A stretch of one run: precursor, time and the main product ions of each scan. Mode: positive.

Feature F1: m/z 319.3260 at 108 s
118.9983[97]|162.9324[103]|162.9739[999]|164.9682[72]|170.9695[78]|180.9839[249]|181.9813[76]|210.9679[129]|239.9486[74]|240.9889[738]|241.9825[104]|242.0338[88]|242.9788[147]|264.9832[104]

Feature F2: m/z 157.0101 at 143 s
89.9766[116]|97.9938[999]|98.9925[72]|99.9889[205]|106.9977[510]|109.0000[79]|113.9647[218]|116.0034[286]|116.9745[231]|117.0049[128]|125.0108[70]|137.0013[165]|138.0031[99]|146.0050[360]

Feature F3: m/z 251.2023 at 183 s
133.0294[532]|145.9647[360]|149.0462[369]|152.9488[369]|162.9719[639]|180.0952[377]|190.1228[352]|191.0376[385]|201.0564[360]|205.9847[385]|210.9900[360]|215.1758[360]|221.9836[385]|249.1021[999]

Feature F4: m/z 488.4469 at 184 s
180.0554[521]|195.0830[500]|197.1341[478]|251.1292[999]|251.1513[542]|256.9015[500]|305.2249[553]|391.2117[489]|402.1704[574]|413.2764[861]|414.2631[627]|426.9317[542]|470.2890[659]|471.2938[659]

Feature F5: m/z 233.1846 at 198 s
102.0900[117]|123.0449[58]|134.0299[74]|145.0383[63]|154.0264[58]|157.0404[62]|158.1529[999]|174.1447[66]|183.0343[61]|185.0320[61]|194.9830[60]|196.0385[128]|204.0872[61]|228.9640[99]

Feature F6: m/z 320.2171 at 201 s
84.9545[68]|162.9718[999]|164.9659[77]|180.9858[167]|205.0747[73]|213.0038[68]|215.1614[71]|240.9855[690]|241.9889[78]|242.9811[120]|244.9830[68]|258.9918[103]|306.2198[70]|318.1315[98]

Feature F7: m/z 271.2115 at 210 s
136.9979[924]|146.0087[724]|178.0881[699]|185.1193[649]|188.1478[737]|192.0714[699]|194.9923[999]|199.0534[637]|203.9743[712]|222.0856[737]|231.0957[624]|245.1180[699]|248.9715[699]|269.1462[649]

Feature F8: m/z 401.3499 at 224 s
123.1136[602]|173.0909[590]|200.0650[734]|214.9343[578]|237.1146[638]|240.9913[674]|248.0800[638]|255.7422[602]|314.0247[650]|338.1473[602]|341.2030[614]|345.9533[686]|348.1183[590]|399.2163[999]

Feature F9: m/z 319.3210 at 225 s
127.0125[107]|162.9718[999]|163.9799[101]|180.9845[177]|202.0911[96]|203.0796[114]|238.1023[97]|239.1638[169]|240.9873[640]|242.9751[147]|258.9941[193]|301.2196[151]|317.1725[99]|317.2101[164]

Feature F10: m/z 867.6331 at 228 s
437.1873[120]|453.1680[999]|453.2598[45]|454.1682[362]|455.1661[164]|456.1753[68]|817.6198[45]

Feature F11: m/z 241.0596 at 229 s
102.9319[66]|108.0536[73]|123.1138[56]|128.9916[54]|140.1457[53]|162.9728[999]|163.9743[95]|164.9700[86]|174.0848[74]|180.9824[284]|190.0715[58]|193.1069[55]|211.0732[65]|239.1606[309]

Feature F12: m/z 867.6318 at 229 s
313.8876[43]|437.1939[46]|453.1662[999]|454.1693[313]|455.1700[228]|456.1732[45]

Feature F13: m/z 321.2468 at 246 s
162.9732[999]|180.9839[278]|195.0759[112]|203.1231[117]|207.0186[112]|212.1320[114]|219.1734[558]|240.9886[246]|241.1571[275]|242.9841[116]|272.9966[114]|306.1976[117]|319.1863[141]|319.2231[154]

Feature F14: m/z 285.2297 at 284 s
91.0627[866]|133.1039[899]|134.1045[816]|142.9070[749]|163.0493[766]|163.1078[816]|174.1563[866]|185.0575[732]|187.1179[899]|187.1478[732]|199.1662[749]|227.0993[749]|256.0521[849]|275.1116[999]

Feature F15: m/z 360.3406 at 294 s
105.0716[702]|131.0848[675]|138.0980[770]|152.0511[999]|157.1039[675]|161.1295[634]|169.0865[688]|215.1870[702]|217.1210[702]|229.1586[648]|271.1988[634]|275.0763[878]|284.8922[716]|315.0862[662]

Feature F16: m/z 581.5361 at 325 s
171.0586[758]|217.1001[827]|236.1673[861]|265.8927[689]|273.1485[741]|287.0995[689]|288.1694[792]|290.1862[878]|308.1968[844]|380.9084[792]|381.2616[999]|418.3442[775]|466.8695[758]|547.3807[706]

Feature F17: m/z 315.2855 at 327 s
95.0809[424]|133.1004[403]|147.1418[414]|193.1024[484]|217.1148[424]|241.1475[414]|246.9359[434]|251.2039[555]|274.9208[565]|281.0789[484]|294.7192[464]|299.1945[484]|313.1788[746]|313.2144[999]

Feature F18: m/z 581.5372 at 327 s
240.0918[734]|262.1097[661]|298.1076[999]|299.1634[646]|311.9287[602]|333.2058[808]|337.1149[705]|344.8795[587]|370.8697[661]|486.8845[764]|512.9333[808]|528.4949[837]|529.0302[764]|532.8728[720]

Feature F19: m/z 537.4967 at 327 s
130.0432[782]|191.9538[637]|273.1255[680]|313.1460[623]|341.2122[579]|361.9184[579]|378.7753[623]|401.2645[608]|441.2933[594]|463.2108[999]|467.1061[594]|478.3989[825]|480.4978[738]|490.8665[680]

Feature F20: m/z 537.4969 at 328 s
257.1016[692]|272.1596[692]|292.1287[707]|344.9425[815]|350.1139[922]|406.1908[723]|410.2436[769]|422.8542[846]|439.2517[815]|448.5046[861]|467.7947[692]|497.3249[784]|498.5283[999]|535.2894[784]

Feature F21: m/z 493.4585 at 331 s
127.0359[525]|140.9185[858]|155.0719[679]|171.0613[564]|233.0918[564]|254.1015[602]|288.9220[999]|323.2020[538]|342.0584[576]|360.9728[564]|362.8922[538]|444.1912[576]|475.7261[589]|490.3687[551]

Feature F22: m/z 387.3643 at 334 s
109.1035[58]|129.0692[42]|149.1315[42]|295.8511[41]|309.9236[67]|325.2162[48]|327.2291[999]|328.2321[245]|328.2874[42]|385.2321[218]

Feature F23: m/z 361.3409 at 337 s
107.0122[492]|137.0547[395]|140.1495[443]|141.0674[419]|199.1120[451]|226.9472[508]|269.1936[500]|273.1818[403]|276.9145[459]|328.2807[468]|332.4003[564]|359.1492[484]|359.1830[403]|359.2187[999]

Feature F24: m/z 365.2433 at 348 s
97.0646[647]|165.1068[601]|169.1095[601]|203.0839[601]|227.9824[693]|232.0113[670]|250.1768[624]|286.9916[647]|295.1122[886]|297.1794[760]|345.2019[760]|345.2453[647]|363.2096[658]|363.2464[999]

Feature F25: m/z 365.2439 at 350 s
93.0696[373]|135.0790[394]|147.9273[387]|149.1302[394]|158.9616[556]|205.0708[373]|226.9528[415]|235.1315[359]|277.2153[520]|318.2195[478]|327.2389[352]|340.1284[380]|363.2527[999]|363.3051[359]

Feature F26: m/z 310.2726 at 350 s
132.9503[677]|137.0544[677]|205.1563[725]|207.0705[741]|215.0611[806]|218.0510[660]|228.1084[773]|230.1447[773]|265.2180[838]|279.1171[838]|280.8553[999]|293.1637[838]|308.1477[741]|308.1868[660]

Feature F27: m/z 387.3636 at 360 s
143.0808[83]|147.0837[100]|227.1385[85]|229.1584[93]|255.1743[83]|264.9295[87]|279.2100[93]|292.1451[87]|325.2137[159]|327.2267[126]|339.2369[87]|367.1001[95]|370.2448[104]|385.2358[999]

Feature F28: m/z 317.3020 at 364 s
109.0660[101]|149.0900[95]|162.9727[102]|164.1493[97]|167.0867[94]|185.0173[111]|195.1959[111]|216.0722[102]|232.1720[135]|293.3032[109]|315.1049[97]|315.1588[132]|315.1913[999]|315.2216[284]

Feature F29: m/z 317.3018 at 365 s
131.0869[80]|159.0018[81]|161.0947[108]|176.0779[66]|180.9921[75]|187.0738[81]|197.0155[65]|240.9905[77]|242.0320[72]|260.0035[72]|271.1950[68]|297.0741[83]|297.1819[102]|315.1934[999]

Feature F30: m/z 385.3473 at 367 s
101.0833[451]|165.0939[441]|177.1130[588]|193.1577[509]|211.1134[460]|227.1477[500]|259.1283[529]|271.2048[509]|279.0207[451]|305.2448[529]|321.2227[539]|325.2117[872]|327.2319[754]|383.2211[999]

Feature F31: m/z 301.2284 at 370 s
105.0703[432]|116.0685[400]|131.0891[488]|135.1160[591]|162.9743[680]|171.1469[400]|201.1243[408]|220.9373[432]|248.1348[408]|257.0693[424]|258.2795[608]|267.2018[463]|285.2242[751]|299.1927[999]

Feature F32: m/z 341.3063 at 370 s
150.0282[590]|173.1312[614]|240.2270[433]|242.9988[470]|243.0670[445]|275.2111[505]|275.3134[445]|285.1503[433]|300.2414[433]|301.1388[999]|302.1547[566]|304.6817[662]|339.1868[445]|339.2422[541]

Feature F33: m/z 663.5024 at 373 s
343.1483[999]|344.1497[225]|345.1449[114]

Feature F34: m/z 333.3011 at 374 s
107.0439[92]|152.0906[60]|166.0904[110]|191.1046[149]|231.1373[106]|232.1420[999]|233.1470[150]|246.1591[109]|246.1988[61]|249.1501[70]|264.1311[135]|273.1408[73]|331.1885[99]|331.2535[74]

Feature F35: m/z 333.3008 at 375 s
191.1019[127]|231.1346[44]|232.1432[999]|233.1460[128]|264.1307[84]

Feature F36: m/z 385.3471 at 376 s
105.0696[520]|113.0316[560]|121.0632[500]|132.1122[439]|139.1337[480]|156.9013[410]|163.0652[420]|173.0243[500]|200.0921[470]|230.1060[430]|263.1744[649]|303.1318[619]|343.2191[439]|383.2063[999]

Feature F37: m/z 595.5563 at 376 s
214.1142[528]|232.0208[516]|232.0814[550]|245.1134[572]|262.0908[572]|274.7036[528]|301.1429[797]|317.1100[954]|317.1936[561]|318.2486[528]|440.7925[673]|509.2785[999]|510.2948[595]|513.0468[584]

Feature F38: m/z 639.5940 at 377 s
109.0786[95]|195.0988[177]|232.1441[278]|273.1504[97]|301.1382[270]|333.2018[999]|334.2092[122]|344.1551[88]|359.1253[121]|359.2146[161]|360.2278[93]|363.1122[119]|363.2525[99]|439.2518[115]

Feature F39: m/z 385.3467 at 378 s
171.1212[434]|233.1149[382]|237.0797[345]|238.1472[434]|240.0797[338]|272.1039[404]|300.1488[338]|323.1949[448]|326.2142[404]|327.2346[389]|328.2445[353]|334.1876[382]|383.1998[999]|383.2758[500]

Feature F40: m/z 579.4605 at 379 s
267.1177[76]|273.0830[85]|283.2486[76]|291.1093[83]|300.1592[76]|301.1391[999]|302.1422[320]|327.1998[80]|339.1168[101]|354.9114[88]|375.1053[76]|400.2211[89]|425.1613[80]|577.3177[182]

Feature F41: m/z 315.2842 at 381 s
97.0982[365]|111.0770[401]|133.1116[401]|137.1365[445]|164.2009[357]|177.1004[401]|215.1408[430]|221.1365[328]|231.9393[365]|240.1234[350]|291.8949[336]|298.7928[336]|312.1653[467]|313.2043[999]

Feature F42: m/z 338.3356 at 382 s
135.0818[110]|136.0875[103]|169.1282[110]|209.0577[110]|235.1295[999]|240.1049[121]|248.9829[101]|279.1216[121]|282.9078[124]|296.3109[147]|319.2213[199]|323.1356[149]|335.8566[108]|336.2543[124]

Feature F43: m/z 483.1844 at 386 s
149.0044[73]|179.0037[106]|188.0516[99]|206.9940[74]|239.9970[80]|257.0832[69]|401.1781[80]|441.3658[67]|447.0655[999]|448.0670[119]|449.0652[413]|450.0751[66]|451.0664[83]|457.7744[74]

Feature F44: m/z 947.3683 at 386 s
206.9948[86]|391.1033[94]|447.0658[999]|448.0722[305]|449.0646[705]|450.0637[279]|451.0690[239]|483.0440[805]|484.0475[128]|485.0398[903]|486.0411[309]|487.0367[579]|488.0444[246]|489.0321[207]

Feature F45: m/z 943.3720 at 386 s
355.3847[63]|389.1041[74]|447.0673[729]|448.0677[107]|449.0617[734]|450.0682[95]|451.0664[178]|483.0442[876]|484.0476[257]|485.0412[999]|486.0383[155]|487.0392[172]|582.2626[67]|650.7287[62]

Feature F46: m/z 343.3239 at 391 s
105.0858[187]|142.9621[184]|149.0988[178]|159.1124[254]|169.0682[174]|173.1341[187]|180.0757[174]|186.1045[181]|188.1161[184]|226.1264[174]|231.0788[203]|301.1148[174]|327.2227[247]|341.2063[999]

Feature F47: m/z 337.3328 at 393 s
207.0988[999]|207.1369[45]|208.0998[212]|211.1076[53]|235.1332[51]|258.2773[63]|261.1149[68]|265.1953[43]|279.2274[50]|319.2187[46]|322.6630[54]|335.2111[53]

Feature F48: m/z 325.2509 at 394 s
171.0627[301]|173.0630[254]|175.0083[259]|180.0684[999]|232.0837[273]|241.0822[254]|258.9039[250]|275.8748[305]|283.1240[264]|285.2827[259]|306.1820[324]|316.1848[305]|319.9147[264]|323.2192[328]

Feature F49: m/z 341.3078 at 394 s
55.0580[201]|93.0715[261]|123.0767[193]|143.0856[217]|150.0477[249]|171.0629[541]|180.0681[501]|189.0734[421]|253.0995[209]|291.1765[213]|310.1804[193]|322.1440[999]|322.7185[233]|323.1512[285]

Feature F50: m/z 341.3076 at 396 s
107.0429[305]|147.0790[323]|151.0685[269]|156.0074[263]|157.1004[281]|180.0658[999]|181.0757[311]|208.8843[293]|222.0836[323]|249.1610[341]|282.1040[329]|286.1661[353]|322.1489[359]|339.1844[766]

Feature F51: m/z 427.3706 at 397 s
159.1122[55]|177.0971[62]|203.0667[53]|267.2103[94]|285.2196[62]|288.9200[73]|307.2006[439]|308.2020[109]|342.2089[67]|344.9644[59]|367.2224[999]|367.2873[54]|368.2249[344]|425.2254[77]

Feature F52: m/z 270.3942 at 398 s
121.0650[757]|131.0845[660]|134.9772[870]|165.1578[790]|167.0917[903]|172.0828[806]|173.0945[741]|187.1535[709]|201.0469[773]|213.1218[645]|222.0953[999]|224.1106[918]|251.1973[660]

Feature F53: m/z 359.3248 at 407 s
192.1098[85]|231.1341[638]|232.1382[70]|235.1232[43]|271.1650[59]|272.1740[999]|273.1750[212]|289.1761[186]|313.1761[97]|341.2110[48]

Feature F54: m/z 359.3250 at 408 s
231.1343[780]|232.1400[161]|235.1308[83]|271.1695[93]|272.1742[999]|273.1782[159]|289.1772[156]|304.1633[103]|313.1774[796]|314.1799[127]|315.1798[87]|341.2084[181]|357.1655[86]|357.2045[84]

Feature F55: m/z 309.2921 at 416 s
109.1002[439]|111.0811[523]|119.0834[458]|121.0962[467]|123.1149[887]|191.1144[476]|206.0845[504]|236.2047[486]|247.1399[467]|251.2299[458]|273.2593[532]|275.1984[495]|291.2084[551]|291.2683[999]

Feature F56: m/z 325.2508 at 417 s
147.0920[80]|151.0718[106]|159.1140[80]|180.0647[82]|213.1722[89]|221.1142[999]|222.1180[277]|236.1395[91]|248.0388[84]|266.2183[77]|286.3114[113]|305.2097[127]|312.6966[88]|323.2208[337]

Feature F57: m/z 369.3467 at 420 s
141.0606[422]|145.0984[378]|156.1397[385]|183.0957[392]|204.1083[414]|213.1238[370]|239.1869[385]|245.1148[999]|285.1481[548]|297.1267[363]|309.2048[378]|338.1984[370]|350.3718[414]|367.0866[363]

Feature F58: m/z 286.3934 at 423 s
102.0885[174]|119.0876[211]|131.0804[153]|166.0982[182]|195.1213[157]|207.1112[157]|207.2000[166]|208.0947[182]|208.9682[203]|228.8611[162]|243.0492[207]|246.1958[174]|278.8752[191]|284.3335[999]

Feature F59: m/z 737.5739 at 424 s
131.0804[55]|158.0726[65]|193.0558[60]|271.1335[59]|291.1233[64]|299.1674[57]|369.2406[999]|370.2417[301]|370.3418[84]|371.2135[61]|389.2570[76]|391.1087[113]|392.1085[57]|530.7629[57]

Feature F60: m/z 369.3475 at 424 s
91.0497[361]|147.1163[451]|165.0695[423]|166.0749[492]|181.1136[458]|187.0914[389]|205.0801[659]|221.1627[381]|243.0540[999]|248.8946[389]|279.0764[555]|363.1769[389]|366.2134[389]|367.2822[430]

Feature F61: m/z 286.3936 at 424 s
97.1079[260]|113.0570[248]|119.0854[272]|149.0917[254]|180.8084[296]|182.1004[331]|213.1369[278]|220.9316[420]|234.0683[284]|252.1198[301]|264.0565[260]|284.2075[284]|284.2943[284]|284.3296[999]

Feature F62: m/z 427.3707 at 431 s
119.0867[95]|133.0984[83]|161.0965[85]|161.1328[131]|163.1130[125]|185.1310[96]|215.1408[113]|226.9537[113]|285.2188[155]|286.2246[123]|307.2029[418]|311.2929[91]|367.2238[999]|368.2255[370]

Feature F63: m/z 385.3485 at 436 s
177.0871[78]|178.0929[51]|181.0837[44]|217.1196[51]|218.1264[49]|231.1346[48]|257.1497[498]|258.1536[89]|297.1791[104]|298.1897[999]|299.1927[190]|300.2005[45]|315.1913[172]|330.1821[44]

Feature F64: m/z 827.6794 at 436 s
365.1939[130]|366.2007[86]|425.2137[999]|426.2180[232]|427.2189[119]

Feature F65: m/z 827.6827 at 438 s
152.9799[41]|303.1520[41]|318.9052[40]|340.1983[40]|365.1901[98]|423.3205[50]|425.2142[999]|425.2845[41]|426.2170[282]|427.2262[104]|441.2389[46]|447.1820[49]|463.2627[44]|467.2308[40]

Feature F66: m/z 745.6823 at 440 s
181.0850[118]|257.1559[78]|297.1735[86]|313.1754[109]|327.1937[93]|339.1924[378]|340.1977[109]|355.1942[86]|369.2339[186]|381.2382[89]|383.2168[114]|384.2278[112]|385.2339[999]|386.2400[339]

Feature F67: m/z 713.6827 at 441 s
195.0567[74]|226.1470[70]|314.1642[87]|339.1954[117]|367.2231[80]|369.2392[999]|370.2393[227]|371.2479[79]|385.2365[88]|416.2950[76]|489.3065[67]|513.1672[73]|532.2798[69]|711.4381[105]

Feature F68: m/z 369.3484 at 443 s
133.0557[134]|151.0706[178]|216.1769[166]|235.1320[134]|236.1398[203]|253.1657[162]|275.1875[141]|285.2204[159]|289.2508[419]|305.1711[144]|311.2367[172]|321.2398[175]|349.2569[141]|367.2214[999]

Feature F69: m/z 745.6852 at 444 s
217.1186[194]|258.1584[230]|259.1590[50]|275.1638[69]|287.1595[88]|299.1613[238]|300.1689[52]|324.2062[45]|367.2232[61]|368.2255[51]|383.2157[58]|385.2340[999]|386.2365[342]|387.2426[44]

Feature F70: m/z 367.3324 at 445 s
147.0666[847]|177.1259[931]|181.0191[999]|189.0501[897]|189.0857[864]|200.0912[864]|225.0825[847]|230.1412[847]|231.2202[830]|238.1095[931]|286.1823[965]|299.1619[948]|318.9932[965]|319.2029[931]

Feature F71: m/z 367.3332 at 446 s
139.0395[708]|175.0658[777]|187.7932[846]|200.0627[763]|215.0924[749]|253.2128[929]|265.1490[735]|301.1790[791]|303.1278[763]|305.2471[888]|308.1851[805]|317.1861[860]|364.9898[722]|365.2686[999]

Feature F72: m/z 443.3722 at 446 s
143.0853[65]|171.1151[72]|199.1463[79]|233.8326[55]|295.1971[202]|301.2196[56]|323.1982[946]|324.2030[350]|340.1376[66]|341.2104[66]|355.2227[190]|356.2307[108]|383.2188[999]|384.2222[403]

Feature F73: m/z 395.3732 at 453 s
171.1177[381]|178.0803[373]|189.1647[388]|203.1028[396]|215.1742[396]|267.1586[404]|271.1350[412]|272.1419[373]|295.1794[412]|299.1690[428]|319.2268[999]|355.2058[476]|356.2041[404]|364.2033[412]

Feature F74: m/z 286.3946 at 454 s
123.1140[504]|133.0992[513]|135.1156[414]|154.9672[450]|162.1053[450]|166.1306[414]|189.1293[432]|193.0216[468]|217.1991[423]|227.0631[486]|228.1889[513]|243.2159[423]|253.2193[468]|269.2282[999]

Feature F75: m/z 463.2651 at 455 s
146.9917[117]|173.0981[108]|173.1177[123]|189.0965[136]|213.1649[136]|222.0829[125]|252.0522[108]|329.6543[121]|401.1068[999]|402.1100[357]|403.1072[859]|404.1089[425]|460.2928[181]|461.1310[190]

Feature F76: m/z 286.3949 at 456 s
94.0511[518]|137.0937[650]|147.1197[553]|149.0036[590]|165.0220[553]|187.1478[999]|198.1060[686]|213.1215[662]|221.1470[553]|225.0676[553]|231.1083[590]|237.0360[505]|243.2280[674]|268.2972[867]

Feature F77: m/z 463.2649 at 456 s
89.0345[96]|224.9750[95]|239.1455[106]|303.1339[106]|306.1523[104]|356.1172[100]|385.2361[104]|401.1065[999]|402.1122[261]|403.1074[749]|404.1103[311]|421.0829[98]|432.0606[102]|461.1294[156]

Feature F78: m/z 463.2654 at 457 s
146.0979[92]|159.1444[93]|219.0890[116]|314.1599[89]|327.9332[113]|385.1587[86]|399.1731[104]|401.1089[893]|402.1120[306]|403.1053[999]|404.1115[299]|419.1145[93]|420.1194[110]|461.1302[184]

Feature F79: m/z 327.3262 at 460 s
147.0786[222]|189.0336[164]|192.9940[155]|199.1539[158]|201.1452[167]|201.1706[161]|221.1393[246]|272.0273[161]|275.1939[164]|285.1741[340]|285.2134[185]|285.2672[155]|307.2568[155]|325.2149[999]

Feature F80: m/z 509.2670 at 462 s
249.1571[71]|258.1002[79]|282.1933[80]|285.1891[68]|297.1752[85]|300.2130[73]|329.2136[76]|413.1935[67]|419.2590[74]|433.2356[67]|449.0952[999]|450.0986[314]|451.1003[91]|507.3211[210]

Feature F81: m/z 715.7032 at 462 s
144.1011[56]|150.8430[56]|227.1770[60]|269.2240[93]|287.1637[55]|309.2188[385]|310.2163[185]|367.2251[252]|369.2396[721]|370.2437[250]|371.2531[999]|372.2554[120]|393.2511[55]|713.4587[60]

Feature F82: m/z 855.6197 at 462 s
149.1297[117]|227.1720[85]|229.1910[89]|264.9710[84]|309.2189[632]|310.2201[183]|367.2196[247]|368.2315[130]|369.2396[999]|370.2440[221]|371.2534[796]|372.2574[253]|449.0979[103]|509.1134[374]

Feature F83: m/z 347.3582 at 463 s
107.0942[407]|123.0943[348]|142.0732[500]|145.1255[394]|157.9868[381]|183.1235[342]|217.1524[361]|219.0863[447]|287.2000[342]|299.1983[999]|306.3265[342]|327.2273[526]|345.1966[342]|345.2372[795]

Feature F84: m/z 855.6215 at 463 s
110.0364[80]|269.2273[107]|309.2169[710]|310.2206[202]|368.2369[81]|369.1807[94]|369.2386[999]|370.2428[290]|371.2548[606]|372.2563[149]|467.1007[102]|509.1180[170]|513.3604[94]|809.0473[83]

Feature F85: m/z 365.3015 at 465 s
151.1490[278]|201.1597[140]|221.1176[149]|257.1967[146]|273.0396[143]|286.3087[197]|287.2325[160]|287.3384[155]|292.9517[160]|309.2177[999]|325.2110[541]|326.2228[220]|327.2254[212]|345.2460[163]

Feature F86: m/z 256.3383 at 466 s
141.0716[716]|149.1300[608]|164.7997[716]|170.0810[743]|171.1181[824]|173.0865[716]|183.1162[999]|187.0880[648]|192.1050[648]|205.1076[621]|215.1775[689]|225.1124[662]|226.1467[689]|236.1515[662]

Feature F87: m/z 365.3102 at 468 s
112.0246[83]|161.0132[79]|191.0754[90]|223.1141[91]|251.2009[85]|286.3105[83]|294.2618[96]|309.2237[164]|321.1267[79]|325.2119[999]|326.2187[374]|327.2259[91]|343.2198[134]|363.2714[109]

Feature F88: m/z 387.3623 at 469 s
171.1162[296]|179.0661[303]|219.0999[324]|221.1129[999]|258.1565[857]|259.1606[449]|260.1688[320]|300.2052[616]|339.1899[411]|340.1916[282]|341.2074[748]|342.2113[536]|369.2347[547]|385.2330[822]

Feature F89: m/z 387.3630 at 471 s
178.0963[96]|181.0831[82]|217.1208[420]|218.1261[81]|221.1153[139]|257.1522[98]|258.1609[999]|259.1638[197]|261.1493[86]|275.1636[138]|299.1629[731]|300.1646[137]|301.1763[78]|369.2407[128]

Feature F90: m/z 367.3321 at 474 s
103.0543[508]|151.1137[873]|157.1015[788]|169.0993[534]|180.9618[483]|197.1426[500]|235.1576[711]|277.1691[661]|283.2074[720]|292.9711[508]|310.2237[686]|329.2431[999]|365.2788[584]|365.3261[534]

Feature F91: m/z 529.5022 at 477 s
161.0555[389]|193.0827[773]|245.1513[655]|261.1477[652]|271.1718[389]|275.1596[416]|293.1790[899]|311.1927[416]|329.2064[403]|397.2723[897]|398.2735[494]|479.3154[851]|495.3436[480]|497.3268[999]

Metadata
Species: Cyanobacteria
Instrument: maXis
Study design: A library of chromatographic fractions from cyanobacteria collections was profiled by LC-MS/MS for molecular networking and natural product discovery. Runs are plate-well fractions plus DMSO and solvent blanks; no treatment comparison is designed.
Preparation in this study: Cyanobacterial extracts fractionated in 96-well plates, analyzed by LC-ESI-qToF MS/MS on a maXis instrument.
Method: LC-ESI-qToF MS/MS, maXis
Data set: Cyanobacteria
Accession: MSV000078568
